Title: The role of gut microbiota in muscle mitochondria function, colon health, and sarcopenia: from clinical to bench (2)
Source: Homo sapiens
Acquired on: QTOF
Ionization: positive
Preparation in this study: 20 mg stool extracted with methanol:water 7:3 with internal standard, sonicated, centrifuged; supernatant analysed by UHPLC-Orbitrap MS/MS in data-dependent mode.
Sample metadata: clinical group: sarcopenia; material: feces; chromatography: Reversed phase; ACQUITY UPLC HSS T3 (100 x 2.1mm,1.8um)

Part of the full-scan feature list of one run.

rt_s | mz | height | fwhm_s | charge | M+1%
272 | 1076.1 | 3.2e2 | 5 | - | -
272 | 557.7 | 5.5e2 | 3 | - | -
272 | 710.1 | 5.4e2 | 5 | - | -
272 | 737.8 | 4.2e2 | 6 | - | -
272 | 1075.6 | 3.5e2 | 4 | - | -
272 | 1078.1 | 3.2e2 | 6 | - | -
272 | 588.7 | 3.0e2 | 2 | - | -
272 | 726.7 | 3.0e2 | 3 | - | -
273 | 837.0 | 1.6e3 | 4 | 1 | 53
273 | 557.0 | 9.9e2 | 4 | - | -
273 | 839.9 | 6.8e2 | 4 | - | -
273 | 560.3 | 6.7e2 | 4 | - | -
273 | 724.8 | 5.2e2 | 7 | - | -
273 | 559.3 | 5.1e2 | 6 | - | -
273 | 752.8 | 4.5e2 | 7 | - | -
273 | 1097.6 | 2.9e2 | 7 | - | -
273 | 832.0 | 1.6e3 | 4 | - | -
273 | 558.7 | 1.4e3 | 4 | - | -
273 | 559.0 | 1.3e3 | 4 | - | -
273 | 837.5 | 1.2e3 | 4 | 1 | 32
273 | 599.4 | 1.0e3 | 3 | - | -
273 | 839.4 | 9.8e2 | 4 | 1 | 40
273 | 557.3 | 9.8e2 | 3 | - | -
273 | 601.9 | 8.9e2 | 2 | - | -
273 | 754.4 | 6.5e2 | 8 | 1 | 65
273 | 599.9 | 6.0e2 | 2 | - | -
273 | 602.4 | 4.6e2 | 2 | - | -
273 | 738.1 | 4.2e2 | 5 | - | -
273 | 1078.6 | 4.0e2 | 6 | - | -
273 | 755.8 | 3.7e2 | 4 | - | -
273 | 418.2 | 3.6e2 | 4 | - | -
273 | 424.1 | 3.1e2 | 4 | - | -
274 | 770.1 | 5.5e2 | 2 | - | -
274 | 767.1 | 5.0e2 | 7 | - | -
274 | 767.5 | 4.7e2 | 9 | 1 | 68
274 | 754.8 | 4.6e2 | 7 | - | -
274 | 903.0 | 4.1e2 | 2 | - | -
274 | 572.4 | 3.9e2 | 6 | - | -
274 | 753.1 | 3.6e2 | 3 | - | -
274 | 573.3 | 1.1e3 | 7 | - | -
